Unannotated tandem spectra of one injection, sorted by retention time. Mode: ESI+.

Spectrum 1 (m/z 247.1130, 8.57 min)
Dominant at m/z 124.087.
Intermediate at m/z 125.095.
Minor at m/z 105.071, 148.087, 157.098, 183.113, 185.135, 189.113, 190.120, 195.119, 207.028, 209.128, 235.151, 236.142.

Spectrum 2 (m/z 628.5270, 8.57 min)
Dominant at m/z 219.158, 271.122, 349.241, 587.430, 588.487, 590.411, 619.185.
Intermediate at m/z 247.132, 264.271, 305.253, 423.180, 533.418, 589.380, 601.492.

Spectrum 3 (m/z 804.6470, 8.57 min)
Dominant at m/z 621.485, 622.496, 745.478.
Intermediate at m/z 599.503, 623.485, 623.513, 746.486, 747.488, 747.521.
Minor at m/z 337.260, 465.241, 475.290, 523.587, 745.523.

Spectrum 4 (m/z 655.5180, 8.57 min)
Dominant at m/z 375.252.
Intermediate at m/z 282.288, 376.259, 377.321.
Minor at m/z 157.107, 264.257, 300.288, 311.161, 318.296, 319.216, 599.425, 616.428, 623.422, 637.647.

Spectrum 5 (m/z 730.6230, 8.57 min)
Dominant at m/z 643.491, 644.499.
Intermediate at m/z 656.522.
Minor at m/z 184.071, 369.191, 379.325, 418.315, 610.284, 613.458, 645.476, 645.518, 645.751, 646.530, 657.536.

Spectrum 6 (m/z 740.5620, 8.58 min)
Dominant at m/z 331.162, 599.500.
Intermediate at m/z 222.108, 287.169, 293.225, 332.155, 364.174, 377.332, 378.329, 474.370, 600.502, 601.515, 655.485, 738.610.

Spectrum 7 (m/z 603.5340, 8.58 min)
Dominant at m/z 208.121, 321.245, 495.268, 544.496, 563.370, 564.372, 564.413, 567.719.
Intermediate at m/z 109.104, 194.080, 321.211, 322.246, 551.336, 567.319.

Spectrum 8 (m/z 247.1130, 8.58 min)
Dominant at m/z 124.087.
Intermediate at m/z 148.085, 195.118, 207.037, 209.133, 235.152, 236.158.
Minor at m/z 125.093, 131.087, 155.087, 156.098, 165.112, 191.085, 219.112.

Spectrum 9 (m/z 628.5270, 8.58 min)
Dominant at m/z 89.059, 241.116, 251.174, 254.116, 315.225, 317.248, 348.238, 372.242, 509.573, 531.407, 532.459, 586.535, 611.498, 617.822.

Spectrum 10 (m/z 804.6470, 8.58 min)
Dominant at m/z 621.486, 622.485, 745.477, 747.500.
Intermediate at m/z 601.514, 623.480, 623.502, 624.508, 746.471, 747.571, 748.504.
Minor at m/z 465.234, 492.368, 623.692.

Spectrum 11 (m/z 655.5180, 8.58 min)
Dominant at m/z 375.253.
Intermediate at m/z 265.153, 300.294, 376.254, 376.312, 598.456, 613.435, 624.442, 625.445, 640.327, 655.517.
Minor at m/z 555.404, 617.409, 623.919.

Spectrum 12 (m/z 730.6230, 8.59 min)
Dominant at m/z 643.491.
Intermediate at m/z 643.817, 644.497, 645.495, 656.517, 657.523.
Minor at m/z 98.989, 142.131, 184.074, 392.325, 451.299, 575.501, 628.499, 645.523.

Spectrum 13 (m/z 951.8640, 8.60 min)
Dominant at m/z 353.222, 532.403, 671.476.
Intermediate at m/z 339.296, 376.404, 421.172, 493.378, 572.315, 603.534, 655.480, 669.471, 673.514, 674.509, 803.317.

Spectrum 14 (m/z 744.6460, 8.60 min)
Dominant at m/z 657.513.
Intermediate at m/z 184.071, 236.151, 318.016, 484.366, 498.386, 658.484, 658.511, 659.516.
Minor at m/z 325.135, 498.365, 658.916, 670.539, 704.594.

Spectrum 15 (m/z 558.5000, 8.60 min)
Dominant at m/z 251.197, 294.223, 539.528, 540.480.
Intermediate at m/z 135.074, 146.056, 204.089, 247.138, 277.151, 279.232, 304.147, 385.162, 422.406, 511.437.

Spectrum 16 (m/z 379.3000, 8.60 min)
Dominant at m/z 252.185, 253.191, 254.198, 294.227.
Intermediate at m/z 183.113, 184.122, 212.151, 213.162, 238.169, 251.176, 295.237, 298.264, 308.252, 336.281.

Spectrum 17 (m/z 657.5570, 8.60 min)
Dominant at m/z 375.257.
Intermediate at m/z 375.233, 376.257, 377.267, 624.422, 638.445.
Minor at m/z 242.117, 319.218, 327.165, 337.267, 376.308, 469.366, 619.396, 619.434.

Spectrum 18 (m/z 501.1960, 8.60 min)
Dominant at m/z 501.194.
Intermediate at m/z 262.249, 263.260.
Minor at m/z 94.063, 127.035, 148.092, 224.067, 281.051, 342.333, 416.039, 418.835, 448.845, 482.377, 485.339.

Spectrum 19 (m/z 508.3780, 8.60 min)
Dominant at m/z 477.357, 508.377.
Minor at m/z 288.152, 289.059, 316.198, 334.841, 424.278, 431.404, 438.310, 439.283, 476.332, 478.339, 478.362, 479.351.

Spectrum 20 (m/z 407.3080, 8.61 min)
Dominant at m/z 282.196, 319.195.
Intermediate at m/z 157.101, 183.113, 197.118, 249.161, 320.201, 321.211, 323.222, 328.235, 335.174, 349.288, 375.304, 376.307.

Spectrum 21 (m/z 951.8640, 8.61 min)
Dominant at m/z 233.090, 335.167, 337.159, 337.269, 636.471, 655.465.
Intermediate at m/z 210.960, 317.180, 335.145, 344.881, 509.879, 599.504, 683.457, 804.382.

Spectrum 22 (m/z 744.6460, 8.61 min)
Dominant at m/z 184.075, 484.361, 602.516.
Intermediate at m/z 214.916, 443.275, 456.152, 498.382, 584.525, 601.522, 603.534, 604.109, 604.534, 622.494, 657.120.

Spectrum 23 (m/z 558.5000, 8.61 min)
Dominant at m/z 321.214, 340.397, 516.293, 516.332, 516.422, 516.924, 517.303.
Intermediate at m/z 259.105, 275.835, 338.976, 350.182, 414.063, 432.741, 517.348.

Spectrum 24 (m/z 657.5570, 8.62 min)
Dominant at m/z 301.172, 303.191, 319.188, 320.199, 354.203, 379.241, 585.447, 617.272, 617.527.
Intermediate at m/z 139.032, 326.161, 399.265, 509.506, 574.104.

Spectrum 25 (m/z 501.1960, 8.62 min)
Dominant at m/z 246.865, 262.247, 443.250, 445.272.
Intermediate at m/z 125.001, 313.771, 322.761, 375.780, 375.834, 379.101, 422.129, 426.194, 439.351, 459.323.

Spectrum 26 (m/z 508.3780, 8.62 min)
Dominant at m/z 439.338, 469.360, 477.367, 508.376.
Intermediate at m/z 289.787, 334.836, 367.800, 385.812, 449.350, 457.348, 467.363, 470.356, 477.348, 478.365.

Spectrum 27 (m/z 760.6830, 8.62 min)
Dominant at m/z 184.074, 498.379.
Intermediate at m/z 185.078, 316.680, 480.365, 500.398.
Minor at m/z 86.096, 125.000, 236.146, 355.077, 361.267, 480.698, 647.224, 660.452.

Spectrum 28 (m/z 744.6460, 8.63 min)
Dominant at m/z 602.513, 603.531.
Intermediate at m/z 184.069, 439.472, 454.163, 516.535, 539.651, 586.667, 601.513, 603.502, 604.542, 605.530, 626.424, 664.028.

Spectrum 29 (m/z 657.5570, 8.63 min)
Dominant at m/z 303.190, 330.160, 335.218, 343.215, 343.769, 361.235, 379.241, 390.112, 510.662, 585.448, 595.425.
Intermediate at m/z 475.351, 568.081, 641.468.

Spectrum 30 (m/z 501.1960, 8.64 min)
Dominant at m/z 246.857, 289.788, 315.883, 330.852, 352.249, 355.777, 375.790, 377.172, 377.822, 422.829, 443.253, 455.182, 459.347, 460.347.

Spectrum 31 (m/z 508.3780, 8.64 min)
Dominant at m/z 334.835, 379.780, 440.335, 469.350.
Intermediate at m/z 335.837, 379.828, 424.822, 425.281, 425.826, 439.320, 439.343, 469.329, 477.366, 487.366.

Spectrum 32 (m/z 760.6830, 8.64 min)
Dominant at m/z 184.073.
Intermediate at m/z 86.098, 185.075, 355.073, 364.353, 414.072, 494.148, 498.375, 507.061, 579.589, 580.222, 611.218, 666.428, 667.357.

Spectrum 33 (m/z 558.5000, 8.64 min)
Dominant at m/z 516.285, 516.333, 517.292.
Intermediate at m/z 173.096, 241.004, 246.860, 279.173, 332.789, 345.959, 389.093, 470.909, 476.086, 488.283, 517.336.

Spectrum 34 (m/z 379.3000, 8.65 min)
Dominant at m/z 294.226, 308.245.
Intermediate at m/z 143.084, 183.116, 186.134, 208.842, 252.190, 253.193, 254.195, 254.868, 280.213, 337.187, 340.140, 340.214.

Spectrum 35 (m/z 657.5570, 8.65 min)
Dominant at m/z 335.212, 361.237, 379.245, 585.444.
Intermediate at m/z 296.180, 303.190, 379.227, 397.245, 487.879, 553.694, 574.712, 586.435, 604.465, 612.112.

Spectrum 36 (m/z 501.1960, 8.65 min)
Dominant at m/z 184.071, 375.790, 420.841, 443.251, 459.340.
Intermediate at m/z 292.184, 328.196, 342.932, 352.077, 422.837, 459.364, 460.346, 460.370, 475.751.

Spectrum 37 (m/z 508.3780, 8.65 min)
Dominant at m/z 334.835, 424.834, 465.120, 508.378.
Intermediate at m/z 260.976, 268.821, 334.859, 379.837, 380.838, 439.316, 439.343, 457.344, 469.345, 470.353.

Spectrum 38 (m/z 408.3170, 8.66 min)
Dominant at m/z 133.102, 173.094, 188.122, 282.199, 283.206, 327.212, 335.169, 368.239, 393.314.
Intermediate at m/z 251.178, 281.182, 281.196, 319.191, 334.153.

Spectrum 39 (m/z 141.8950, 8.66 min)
Dominant at m/z 102.014.
Intermediate at m/z 60.987, 103.957.
Minor at m/z 91.051, 100.958, 102.085, 102.960, 103.023, 115.051, 115.059, 120.024, 128.069, 129.070, 130.073.

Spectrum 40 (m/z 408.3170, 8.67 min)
Dominant at m/z 188.119, 283.206, 327.210, 335.164, 368.238.
Intermediate at m/z 173.097, 187.117, 241.160, 281.192, 282.196, 324.814, 368.216, 369.242, 393.313.

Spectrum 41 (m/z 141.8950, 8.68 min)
Dominant at m/z 102.013.
Intermediate at m/z 60.987, 103.956.
Minor at m/z 60.939, 100.954, 103.015, 103.060, 115.048, 116.056, 120.024, 121.971, 128.061, 130.080, 131.071.

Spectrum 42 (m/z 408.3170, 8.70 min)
Dominant at m/z 188.119, 281.186, 283.199, 327.209, 368.239.
Intermediate at m/z 133.100, 173.095, 187.111, 250.163, 267.175, 282.201, 283.214, 335.170, 394.308.

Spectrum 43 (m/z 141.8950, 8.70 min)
Dominant at m/z 102.014.
Intermediate at m/z 60.987, 103.955.
Minor at m/z 58.932, 78.998, 100.961, 102.065, 103.017, 104.012, 120.023, 121.969.

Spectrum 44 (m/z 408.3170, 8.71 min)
Dominant at m/z 283.207, 327.211, 345.219, 368.234.
Intermediate at m/z 188.118, 281.201, 282.200, 325.191, 328.217, 335.164, 350.830, 351.000, 393.307, 393.327.

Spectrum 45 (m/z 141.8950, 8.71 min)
Dominant at m/z 102.013.
Intermediate at m/z 60.986, 103.956, 120.020.
Minor at m/z 100.955, 102.958, 115.051, 116.027, 120.029, 121.024, 121.965, 128.059, 129.069, 130.065.

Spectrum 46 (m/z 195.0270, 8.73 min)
Dominant at m/z 113.964, 138.065.
Intermediate at m/z 72.937, 116.976.
Minor at m/z 97.971, 106.991, 110.071, 115.962, 115.979, 131.086, 139.065, 145.013, 153.103, 158.002.

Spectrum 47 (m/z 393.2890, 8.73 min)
Dominant at m/z 268.180.
Intermediate at m/z 133.101, 199.112, 201.937, 211.150, 253.166, 254.874, 257.186, 267.179, 269.190, 292.032, 349.047, 377.280.
Minor at m/z 292.339.

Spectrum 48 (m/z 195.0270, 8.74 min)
Dominant at m/z 72.937, 113.964, 138.066.
Intermediate at m/z 115.975, 116.978.
Minor at m/z 72.985, 83.063, 110.066, 111.969, 114.965, 139.069, 158.003, 176.953, 178.084.

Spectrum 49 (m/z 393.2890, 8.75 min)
Dominant at m/z 268.182, 269.185.
Intermediate at m/z 81.071, 197.132, 253.152, 254.169, 267.168, 267.180, 270.777, 311.242, 375.320.
Minor at m/z 200.981, 255.870, 285.323.

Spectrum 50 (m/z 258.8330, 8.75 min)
Dominant at m/z 133.002, 137.054, 160.911, 176.928, 178.923.
Intermediate at m/z 84.959, 101.096, 138.049, 150.932, 161.006, 200.907, 201.937, 218.948, 219.140.

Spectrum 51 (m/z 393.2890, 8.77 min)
Dominant at m/z 268.183.
Intermediate at m/z 246.856, 249.965, 269.192, 273.836, 289.337, 297.257, 349.065, 375.301.
Minor at m/z 199.106, 236.840, 253.166, 313.185, 350.880.

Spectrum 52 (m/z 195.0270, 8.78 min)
Dominant at m/z 113.963, 138.066.
Intermediate at m/z 72.938, 116.976.
Minor at m/z 70.955, 78.994, 106.991, 110.073, 110.080, 115.966, 115.980, 138.963, 139.070, 158.006.

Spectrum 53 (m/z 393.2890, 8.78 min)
Dominant at m/z 268.181.
Intermediate at m/z 95.093, 211.155, 218.880, 267.178, 269.181, 274.829, 297.253, 304.853, 306.338, 311.167, 350.877, 351.078, 354.227.

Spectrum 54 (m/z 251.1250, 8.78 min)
Dominant at m/z 135.879, 139.036, 169.915, 183.119, 192.987, 204.954, 213.041, 237.155, 237.171.
Intermediate at m/z 115.002, 170.984, 185.130, 212.150, 233.979.

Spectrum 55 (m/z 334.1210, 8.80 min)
Dominant at m/z 172.862, 173.866, 217.866, 253.833, 276.965.
Intermediate at m/z 198.862, 204.956, 228.855, 240.001, 246.894, 253.101, 264.881, 279.130, 293.860.

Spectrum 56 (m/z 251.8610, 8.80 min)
Dominant at m/z 157.102, 169.991, 171.110, 183.117, 184.962, 192.923, 192.977, 192.991, 195.119, 210.129, 210.985, 212.047, 213.885, 238.169.

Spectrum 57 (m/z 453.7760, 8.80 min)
Dominant at m/z 413.267.
Intermediate at m/z 215.056, 289.925, 313.785, 315.159, 322.882, 340.265, 340.352, 350.878, 355.265, 370.981, 371.811, 414.030, 414.273.

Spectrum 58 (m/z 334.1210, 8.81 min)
Dominant at m/z 172.861, 217.855, 253.837.
Intermediate at m/z 125.004, 125.037, 153.015, 173.870, 207.830, 235.954, 252.833, 253.080, 255.826, 276.964, 294.892.

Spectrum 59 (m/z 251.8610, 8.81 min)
Dominant at m/z 155.085, 169.906, 183.934, 189.914, 192.999, 196.085, 200.899, 204.945, 209.134, 219.212, 222.134, 237.159, 246.934.
Intermediate at m/z 134.952.

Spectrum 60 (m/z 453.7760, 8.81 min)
Dominant at m/z 413.266.
Intermediate at m/z 121.108, 271.977, 274.869, 287.345, 308.151, 326.317, 328.361, 336.186, 351.886, 356.286, 365.168, 395.878, 414.266.

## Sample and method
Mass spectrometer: Xevo TQ MS
Run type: blank
Title: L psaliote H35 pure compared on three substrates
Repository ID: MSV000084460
